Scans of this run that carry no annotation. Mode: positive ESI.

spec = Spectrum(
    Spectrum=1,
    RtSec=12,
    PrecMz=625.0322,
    peak_list=[(623.0308,0.37),(622.0283,1.00),(558.0170,0.07),(541.0085,0.06),(540.0056,0.16),(477.9896,0.07),(475.9919,0.04),(457.9817,0.02),(455.9850,0.04),(393.9699,0.04),(331.9530,0.03)]
)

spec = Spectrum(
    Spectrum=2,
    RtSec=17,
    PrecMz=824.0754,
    peak_list=[(748.9527,0.08),(706.0112,0.10),(696.8065,0.08),(660.7191,0.08),(646.0106,0.07),(644.0183,0.33),(605.3330,0.09),(603.0359,0.08),(568.9191,0.09),(560.7770,0.07),(552.9741,0.08),(533.8047,0.11),(506.3153,0.08),(498.9157,0.07),(493.3487,0.07),(452.0653,0.07),(426.4274,0.07),(329.9529,0.09),(319.8607,0.08),(278.9565,0.09),(248.9269,0.08),(205.0618,0.10),(204.0560,0.13),(203.0538,1.00),(196.0681,0.07),(188.9180,0.09),(185.0463,0.07),(167.0312,0.12)]
)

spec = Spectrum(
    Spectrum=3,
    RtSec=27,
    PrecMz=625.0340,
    peak_list=[(623.0313,0.33),(622.0283,1.00),(558.0141,0.07),(541.0084,0.05),(540.0057,0.15),(477.9874,0.06),(475.9947,0.04),(455.9825,0.04),(415.9712,0.02),(413.9761,0.03),(393.9703,0.04),(331.9528,0.03)]
)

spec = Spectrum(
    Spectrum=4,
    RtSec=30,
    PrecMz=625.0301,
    peak_list=[(623.0320,0.37),(622.0287,1.00),(558.0133,0.06),(541.0093,0.06),(540.0053,0.17),(477.9891,0.06),(475.9956,0.04),(455.9872,0.04),(415.9693,0.03),(413.9764,0.03),(393.9714,0.05),(331.9533,0.03)]
)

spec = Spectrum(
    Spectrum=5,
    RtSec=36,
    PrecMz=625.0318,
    peak_list=[(623.0313,0.33),(622.0286,1.00),(558.0131,0.05),(541.0087,0.06),(540.0063,0.16),(477.9890,0.07),(475.9905,0.05),(455.9860,0.03),(415.9727,0.03),(413.9789,0.04),(393.9696,0.05),(331.9532,0.03),(289.9446,0.02)]
)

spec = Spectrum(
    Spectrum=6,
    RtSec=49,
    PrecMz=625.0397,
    peak_list=[(623.0305,0.38),(622.0281,1.00),(559.0198,0.02),(558.0145,0.05),(541.0063,0.05),(540.0047,0.16),(478.9907,0.03),(477.9876,0.08),(475.9940,0.05),(455.9872,0.04),(415.9700,0.02),(413.9741,0.04),(393.9694,0.05),(331.9537,0.04),(289.9427,0.02)]
)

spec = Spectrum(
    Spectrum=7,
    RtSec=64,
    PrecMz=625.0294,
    peak_list=[(623.0316,0.40),(622.0286,1.00),(558.0143,0.06),(541.0078,0.04),(540.0052,0.15),(477.9893,0.06),(475.9916,0.05),(455.9858,0.04),(415.9717,0.02),(413.9757,0.02),(393.9681,0.03),(331.9529,0.03)]
)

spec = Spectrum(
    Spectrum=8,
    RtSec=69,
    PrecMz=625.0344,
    peak_list=[(623.0311,0.36),(622.0282,1.00),(558.0149,0.05),(541.0059,0.05),(540.0051,0.17),(477.9884,0.07),(475.9901,0.04),(455.9862,0.03),(415.9693,0.02),(413.9753,0.05),(393.9692,0.04),(351.9588,0.03),(331.9532,0.03)]
)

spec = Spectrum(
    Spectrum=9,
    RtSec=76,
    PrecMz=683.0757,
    peak_list=[(624.0371,0.07),(623.0275,0.25),(622.1817,0.05),(622.0276,1.00),(621.5494,0.06),(620.6624,0.06),(602.0109,0.04),(579.3192,0.05),(558.0135,0.05),(540.8842,0.06),(540.1214,0.05),(540.0018,0.17),(481.1475,0.06),(480.3366,0.05),(477.9978,0.06),(477.9653,0.06),(441.1112,0.05),(415.9582,0.04),(402.8656,0.04),(393.9954,0.05),(376.9370,0.06),(372.4263,0.05),(368.9618,0.04),(367.8665,0.07),(341.9351,0.05),(311.9482,0.04),(290.9177,0.05),(269.9346,0.07)]
)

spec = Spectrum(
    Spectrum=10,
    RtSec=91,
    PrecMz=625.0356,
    peak_list=[(623.0314,0.36),(622.0289,1.00),(558.0147,0.06),(541.0065,0.04),(540.0056,0.14),(477.9897,0.07),(475.9919,0.05),(455.9843,0.05),(415.9705,0.03),(413.9760,0.03),(393.9691,0.04),(351.9590,0.02)]
)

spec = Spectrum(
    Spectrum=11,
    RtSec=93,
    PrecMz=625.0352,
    peak_list=[(623.0305,0.42),(622.0284,1.00),(558.0150,0.06),(541.0089,0.04),(540.0055,0.17),(478.9873,0.02),(477.9876,0.08),(475.9920,0.05),(457.9809,0.02),(455.9829,0.04),(415.9727,0.03),(413.9741,0.04),(393.9703,0.05),(351.9601,0.02),(331.9524,0.03),(269.9383,0.02)]
)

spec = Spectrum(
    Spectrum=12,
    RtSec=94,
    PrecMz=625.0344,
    peak_list=[(623.0311,0.36),(622.0291,1.00),(558.0146,0.05),(541.0076,0.04),(540.0042,0.16),(477.9884,0.07),(475.9926,0.03),(455.9867,0.04),(415.9706,0.03),(413.9748,0.03),(393.9695,0.05),(351.9588,0.02),(331.9516,0.03)]
)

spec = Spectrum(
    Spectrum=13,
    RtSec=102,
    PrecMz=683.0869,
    peak_list=[(626.1332,0.06),(624.0833,0.04),(624.0380,0.04),(623.0341,0.20),(622.1791,0.04),(622.0278,1.00),(602.0402,0.04),(564.1769,0.04),(557.9872,0.06),(539.9999,0.14),(501.4370,0.04),(496.0197,0.06),(491.1649,0.06),(480.8379,0.04),(478.9649,0.04),(477.9883,0.12),(464.3911,0.04),(461.1489,0.04),(415.9596,0.04),(398.9362,0.04),(375.8723,0.04),(361.9300,0.04),(348.9639,0.04),(333.8978,0.05),(291.0195,0.05),(284.8788,0.04),(260.0790,0.05),(167.9370,0.04)]
)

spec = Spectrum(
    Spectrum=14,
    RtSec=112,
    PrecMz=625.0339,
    peak_list=[(623.0307,0.32),(622.0286,1.00),(558.0139,0.07),(541.0074,0.04),(540.0054,0.16),(477.9871,0.07),(475.9915,0.04),(455.9832,0.03),(415.9724,0.03),(413.9766,0.04),(393.9695,0.05),(351.9563,0.02),(331.9534,0.03),(291.9385,0.02)]
)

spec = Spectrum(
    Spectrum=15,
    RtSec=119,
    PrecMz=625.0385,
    peak_list=[(623.0314,0.39),(622.0294,1.00),(558.0159,0.07),(541.0078,0.05),(540.0052,0.19),(477.9886,0.06),(475.9917,0.05),(455.9868,0.04),(415.9702,0.03),(413.9742,0.03),(393.9686,0.05),(351.9619,0.02),(331.9533,0.02)]
)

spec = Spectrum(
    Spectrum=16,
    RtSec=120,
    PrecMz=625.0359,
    peak_list=[(623.0312,0.39),(622.0289,1.00),(558.0147,0.05),(541.0117,0.05),(540.0042,0.15),(477.9881,0.06),(475.9928,0.05),(455.9858,0.04),(415.9707,0.03),(413.9751,0.03),(393.9684,0.06),(331.9547,0.03)]
)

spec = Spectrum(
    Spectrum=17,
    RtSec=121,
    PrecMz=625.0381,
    peak_list=[(623.0303,0.37),(622.0283,1.00),(559.0196,0.03),(558.0151,0.06),(541.0082,0.05),(540.0054,0.18),(477.9875,0.08),(475.9934,0.06),(455.9877,0.05),(415.9689,0.03),(413.9751,0.03),(393.9705,0.05),(371.9657,0.02),(331.9519,0.03),(290.9242,0.02),(289.9428,0.02)]
)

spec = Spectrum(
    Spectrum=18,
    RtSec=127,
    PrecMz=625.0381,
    peak_list=[(623.0315,0.36),(622.0289,1.00),(558.0125,0.06),(541.0079,0.05),(540.0054,0.15),(477.9868,0.06),(475.9922,0.04),(455.9855,0.04),(413.9734,0.03),(393.9718,0.04),(351.9608,0.03),(331.9538,0.03),(289.9445,0.02)]
)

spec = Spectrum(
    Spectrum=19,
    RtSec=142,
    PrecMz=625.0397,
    peak_list=[(623.0309,0.37),(622.0283,1.00),(558.0162,0.06),(541.0102,0.05),(540.0040,0.16),(477.9887,0.06),(475.9933,0.05),(455.9857,0.04),(415.9742,0.02),(413.9744,0.03),(393.9686,0.04),(353.9498,0.02),(351.9567,0.03),(331.9536,0.03)]
)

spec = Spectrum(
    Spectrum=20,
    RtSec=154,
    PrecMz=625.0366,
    peak_list=[(623.0307,0.38),(622.0280,1.00),(559.0211,0.02),(558.0159,0.06),(541.0102,0.05),(540.0044,0.16),(478.9880,0.02),(477.9891,0.07),(476.9952,0.02),(475.9962,0.04),(455.9862,0.04),(415.9701,0.03),(413.9782,0.02),(393.9690,0.05),(351.9590,0.03),(331.9536,0.03)]
)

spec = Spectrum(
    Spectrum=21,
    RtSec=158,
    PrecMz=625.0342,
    peak_list=[(623.0311,0.39),(622.0285,1.00),(558.0178,0.07),(541.0099,0.04),(540.0055,0.15),(477.9885,0.08),(475.9946,0.04),(455.9841,0.04),(415.9714,0.03),(413.9748,0.03),(393.9690,0.05),(351.9596,0.03),(331.9529,0.03)]
)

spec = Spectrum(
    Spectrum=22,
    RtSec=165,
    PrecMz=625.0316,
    peak_list=[(623.0319,0.35),(622.0294,1.00),(558.0159,0.06),(541.0099,0.05),(540.0048,0.17),(477.9891,0.09),(475.9924,0.04),(455.9868,0.04),(415.9721,0.03),(413.9772,0.03),(393.9703,0.05),(351.9556,0.03),(331.9519,0.03),(289.9424,0.02)]
)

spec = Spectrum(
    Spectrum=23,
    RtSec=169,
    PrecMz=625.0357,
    peak_list=[(623.0300,0.39),(622.0284,1.00),(558.0182,0.07),(541.0083,0.04),(540.0054,0.19),(477.9882,0.08),(475.9916,0.04),(457.9853,0.02),(455.9864,0.04),(415.9740,0.04),(413.9765,0.05),(393.9675,0.06),(352.9431,0.02),(351.9597,0.02),(331.9521,0.03),(289.9432,0.03)]
)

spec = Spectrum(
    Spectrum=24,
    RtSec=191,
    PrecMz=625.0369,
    peak_list=[(623.0311,0.41),(622.0287,1.00),(559.0167,0.02),(558.0176,0.07),(541.0079,0.04),(540.0053,0.17),(477.9874,0.11),(475.9948,0.03),(455.9877,0.04),(415.9741,0.03),(413.9760,0.03),(393.9701,0.05),(331.9538,0.03),(289.9416,0.02)]
)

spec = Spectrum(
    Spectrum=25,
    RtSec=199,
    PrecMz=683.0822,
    peak_list=[(644.0076,0.05),(624.0268,0.04),(623.9662,0.06),(623.0333,0.23),(622.0247,1.00),(572.0062,0.04),(540.0616,0.04),(540.0081,0.13),(514.9581,0.04),(475.9872,0.05),(455.9903,0.09),(450.8277,0.05),(439.8637,0.04),(436.9120,0.05),(434.9733,0.05),(426.9368,0.04),(418.7904,0.04),(391.9853,0.04),(376.9295,0.05),(369.8104,0.04),(336.9313,0.04),(313.2104,0.06),(295.8972,0.04),(290.9247,0.09),(219.0387,0.04),(212.9141,0.05),(129.0864,0.04),(104.9491,0.06)]
)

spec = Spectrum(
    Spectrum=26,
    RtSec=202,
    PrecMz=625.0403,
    peak_list=[(623.0311,0.33),(622.0288,1.00),(558.0165,0.07),(541.0073,0.04),(540.0051,0.15),(478.9865,0.02),(477.9879,0.08),(475.9920,0.03),(455.9850,0.04),(415.9723,0.03),(413.9738,0.04),(393.9670,0.05),(351.9577,0.02),(331.9543,0.03),(269.9330,0.02)]
)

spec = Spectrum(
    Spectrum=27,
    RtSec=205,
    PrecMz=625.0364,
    peak_list=[(623.0310,0.39),(622.0286,1.00),(558.0154,0.05),(541.0063,0.04),(540.0045,0.15),(477.9890,0.07),(475.9952,0.04),(455.9886,0.04),(415.9714,0.03),(413.9763,0.02),(393.9692,0.04),(351.9598,0.03),(331.9530,0.03)]
)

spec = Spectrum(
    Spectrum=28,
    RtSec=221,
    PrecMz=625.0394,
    peak_list=[(623.0303,0.37),(622.0284,1.00),(558.0167,0.04),(541.0040,0.04),(540.0038,0.17),(478.9863,0.02),(477.9891,0.08),(475.9922,0.06),(455.9861,0.04),(415.9708,0.03),(413.9757,0.03),(393.9698,0.03),(331.9531,0.02)]
)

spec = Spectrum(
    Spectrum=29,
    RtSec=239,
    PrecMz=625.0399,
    peak_list=[(623.0306,0.34),(622.0289,1.00),(559.0204,0.02),(558.0159,0.05),(541.0093,0.04),(540.0038,0.14),(477.9876,0.06),(475.9926,0.04),(455.9853,0.03),(415.9696,0.03),(413.9755,0.03),(393.9680,0.04),(331.9528,0.03)]
)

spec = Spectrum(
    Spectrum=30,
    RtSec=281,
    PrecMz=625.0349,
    peak_list=[(623.0312,0.42),(622.0280,1.00),(559.0200,0.04),(558.0144,0.07),(541.0081,0.04),(540.0053,0.16),(478.9915,0.02),(477.9870,0.09),(475.9931,0.04),(455.9863,0.05),(415.9739,0.04),(413.9783,0.03),(393.9698,0.04),(353.9476,0.02),(331.9539,0.02),(289.9469,0.03),(287.9479,0.02)]
)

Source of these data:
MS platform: maXis Impact
Run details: run type: blank; method: C18 reversed-phase, positive polarity, maXis Impact
Dataset: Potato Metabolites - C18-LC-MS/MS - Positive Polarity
